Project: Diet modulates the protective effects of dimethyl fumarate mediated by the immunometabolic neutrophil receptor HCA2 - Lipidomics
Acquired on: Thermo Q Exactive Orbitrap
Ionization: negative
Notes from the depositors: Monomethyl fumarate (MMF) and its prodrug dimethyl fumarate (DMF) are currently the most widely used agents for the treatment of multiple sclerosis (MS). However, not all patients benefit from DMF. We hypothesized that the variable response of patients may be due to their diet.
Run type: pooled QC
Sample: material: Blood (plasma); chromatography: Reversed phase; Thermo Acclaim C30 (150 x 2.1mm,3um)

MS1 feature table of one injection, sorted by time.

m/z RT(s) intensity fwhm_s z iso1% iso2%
958.5571 787 1.9e5 32 - - -
2029.1422 787 1.8e5 13 - - -
2679.7517 787 1.7e5 23 1 137 -
1706.1960 787 1.5e5 23 - - -
1841.1655 787 1.2e5 9 - - -
438.0984 787 1.2e5 43 - - -
2097.1226 787 9.6e4 13 - - -
1104.5584 789 8.8e5 23 1 61 20
1172.5454 789 4.9e5 19 1 52 22
1114.5131 789 3.6e5 20 1 60 25
1240.5333 789 2.5e5 30 1 64 -
1182.5013 789 2.0e5 20 1 77 39
1127.6104 789 1.9e5 19 - - -
1250.4855 789 1.7e5 19 - - -
1308.5217 789 1.4e5 35 1 57 -
1026.5436 789 1.3e5 23 - - -
1118.5743 789 1.2e5 12 - - -
1053.5606 789 1.2e5 28 - - -
1128.5300 789 1.0e5 12 - - -
1098.5418 789 9.5e4 19 - - -
960.5562 789 8.8e4 23 - - -
986.5767 789 6.4e4 27 - - -
1211.8029 792 3.2e5 13 1 71 -
1646.2330 792 3.0e5 13 - - -
718.5409 792 1.9e5 13 - - -
1376.5092 792 7.2e4 39 - - -
860.5832 796 7.5e5 16 1 53 -
1714.2181 796 2.8e5 13 - - -
1782.2049 796 2.2e5 17 1 106 51
1165.7960 796 1.8e5 13 1 62 -
1850.1958 796 1.5e5 17 1 80 52
1618.2632 796 1.5e5 17 - - -
1548.8776 796 1.3e5 13 1 77 98
1685.2462 796 1.2e5 17 1 104 -
1919.1932 796 1.2e5 27 - - -
709.5544 796 1.1e5 13 - - -
1753.2308 796 1.1e5 14 1 93 -
928.5714 796 1.0e5 13 1 82 -
934.6161 796 9.4e4 16 - - -
940.6297 796 8.3e4 22 - - -
1809.2258 796 7.0e4 14 - - -
1076.6059 796 6.0e4 39 - - -
1008.6187 796 5.8e4 39 - - -
818.6241 796 5.7e4 16 - - -
1669.2887 796 5.0e4 13 - - -
994.6020 799 7.8e5 45 - - -
866.6300 799 5.6e5 22 1 59 -
796.5503 799 5.5e5 14 1 48 -
777.4735 799 3.4e5 10 1 46 -
950.6135 799 3.4e5 22 1 60 -
844.5505 799 3.3e5 12 1 56 22
767.4452 799 3.0e5 10 - - -
790.6006 799 2.7e5 16 1 43 -
864.5367 799 2.0e5 14 - - -
912.5385 799 1.7e5 12 1 59 -
872.6409 799 1.7e5 22 1 48 -
1018.6058 799 1.6e5 19 1 55 -
932.5263 799 1.6e5 14 - - -
1140.5310 799 1.2e5 22 - - -
1004.5549 799 1.2e5 16 1 57 -
1672.2440 799 1.1e5 14 1 86 -
822.6118 799 8.7e4 12 - - -
848.5966 799 8.6e4 35 - - -
869.6150 799 8.4e4 12 - - -
1740.2346 799 8.4e4 14 - - -
902.6519 799 7.7e4 16 - - -
975.5803 799 7.2e4 22 - - -
819.6197 799 6.9e4 16 - - -
1987.1781 799 5.9e4 16 - - -
1023.5795 799 5.7e4 22 - - -
1096.5338 799 4.4e4 27 - - -
742.5423 799 3.8e4 30 - - -
965.6223 803 5.4e5 19 1 56 16
1033.6096 803 3.5e5 19 1 51 13
1101.5971 803 1.8e5 19 1 57 -
1169.5856 803 1.2e5 16 1 50 -
1064.5962 803 1.1e5 16 - - -
1237.5719 803 7.9e4 13 1 57 -
898.5840 803 7.6e4 97 - - -
1043.5693 803 6.0e4 18 - - -
1087.5927 803 5.6e4 18 - - -
1305.5628 803 4.5e4 15 - - -
812.5463 806 6.2e5 15 1 52 13
880.5338 806 2.7e5 15 1 52 -
948.5216 806 2.1e5 15 1 52 -
753.5661 806 2.0e5 18 - - -
891.6023 806 1.5e5 15 - - -
1016.5091 806 1.4e5 15 1 38 -
824.6211 806 9.9e4 48 1 56 -
881.6802 806 9.2e4 17 1 50 -
865.5842 806 8.9e4 11 - - -
1084.4966 806 7.7e4 11 - - -
820.5513 806 7.3e4 11 - - -
827.5675 806 5.9e4 92 - - -
786.6492 806 5.7e4 13 - - -
1154.5767 806 5.2e4 15 - - -
1111.5538 806 5.0e4 22 - - -
1468.8940 809 8.3e5 16 1 79 37
838.6005 809 4.2e5 16 1 53 -
1536.8806 809 1.2e5 12 - - -
934.6606 809 8.5e4 18 1 53 -
910.6178 809 4.9e4 18 - - -
714.5481 809 4.6e4 13 - - -
1179.5422 809 3.5e4 10 - - -
868.6479 812 4.0e5 21 - - -
1456.8938 812 3.5e5 16 1 80 35
722.5169 812 2.0e5 12 1 49 -
790.5759 812 1.4e5 12 1 55 -
940.6848 812 1.2e5 12 1 60 -
974.5748 812 5.8e4 15 - - -
936.6377 812 5.6e4 15 1 73 -
1524.8782 812 5.3e4 12 - - -
1042.5639 812 4.2e4 10 - - -
842.6321 814 6.2e5 22 1 56 27
869.6510 814 5.0e5 15 1 35 -
920.6489 814 4.4e5 12 1 52 16
1494.9101 814 4.2e5 15 1 86 38
1381.8623 814 2.3e5 15 1 79 32
896.6877 814 2.1e5 10 1 59 -
1449.8502 814 1.0e5 12 1 71 48
812.5854 814 9.7e4 17 1 59 -
906.5863 814 9.6e4 15 1 58 -
988.6363 814 9.4e4 12 - - -
1100.8401 814 7.7e4 10 - - -
1562.8963 814 7.2e4 12 1 70 -
966.5725 814 4.9e4 92 - - -
1335.8540 814 3.7e4 10 - - -
786.5697 816 3.2e5 18 1 44 -
529.4648 816 1.6e5 12 1 40 -
894.6651 816 1.2e5 20 1 62 -
612.5601 816 1.1e5 12 - - -
916.6500 816 1.1e5 18 1 69 -
748.5322 816 7.4e4 24 - - -
566.5538 816 5.9e4 14 - - -
966.7001 816 4.8e4 21 1 59 -
854.5556 816 4.4e4 23 - - -
598.8560 816 3.8e4 20 - - -
665.3678 818 8.2e4 9 - - -
675.3964 818 7.3e4 9 1 68 -
764.5633 821 2.4e5 15 1 45 18
1034.7406 821 1.7e5 12 1 65 -
1072.5460 821 1.4e5 17 - - -
1208.5203 821 9.5e4 17 1 64 -
1141.5376 821 7.8e4 20 1 41 -
1276.5057 821 7.5e4 20 1 46 38
988.7347 821 6.9e4 10 - - -
1344.4938 821 6.2e4 15 - - -
1412.4817 821 4.1e4 20 1 66 -
943.6072 821 4.1e4 31 - - -
525.4333 821 3.7e4 17 - - -
1256.5192 821 3.6e4 23 - - -
1348.5578 821 3.6e4 17 - - -
1877.2124 821 3.4e4 13 - - -
1222.5330 821 3.4e4 12 - - -
862.6002 823 7.5e5 18 1 50 -
609.5601 823 6.6e5 13 1 42 9
1062.5898 823 5.4e5 45 1 55 -
995.6052 823 4.4e5 45 1 32 8
1130.5772 823 3.8e5 42 1 56 19
563.5542 823 2.5e5 13 1 43 -
1198.5646 823 2.3e5 39 1 61 22
626.5505 823 1.9e5 13 1 36 -
1266.5508 823 1.7e5 38 1 58 30
1334.5392 823 1.3e5 35 1 55 -
930.5880 823 1.2e5 15 1 62 -
599.5310 823 1.2e5 13 - - -
805.6482 823 8.8e4 15 - - -
1402.5266 823 7.5e4 23 1 71 -
998.5772 823 7.3e4 15 1 64 -
1052.5579 823 7.2e4 41 - - -
896.6417 823 7.2e4 21 - - -
800.6105 823 6.9e4 18 - - -
1470.5174 823 5.9e4 17 1 61 -
854.6324 823 5.3e4 16 - - -
1066.5644 823 5.3e4 12 - - -
653.5866 823 5.2e4 11 - - -
1144.5944 823 5.0e4 35 - - -
1079.5783 823 4.9e4 41 - - -
858.5401 823 4.7e4 15 - - -
1212.5845 823 4.7e4 30 1 80 -
858.7143 823 4.5e4 17 - - -
665.5062 823 4.2e4 85 - - -
1147.5630 823 4.1e4 36 - - -
1215.5546 823 3.9e4 12 - - -
1188.5329 823 3.8e4 29 - - -
1808.2243 823 3.6e4 10 1 139 -
1077.6086 823 3.5e4 10 - - -
794.5749 826 1.9e5 16 1 51 -
815.6668 826 7.7e4 14 - - -
1261.5425 826 3.5e4 24 - - -
875.6895 829 7.2e5 16 1 50 16
890.6318 829 5.3e5 18 1 55 -
870.6250 829 2.2e5 16 1 57 -
943.6762 829 1.4e5 16 1 48 -
1355.8466 829 8.8e4 14 1 73 -
958.6197 829 8.0e4 15 1 54 -
688.5912 829 6.8e4 11 - - -
1011.6654 829 6.7e4 13 - - -
1193.5558 829 4.4e4 32 - - -
1026.6071 829 4.0e4 18 - - -
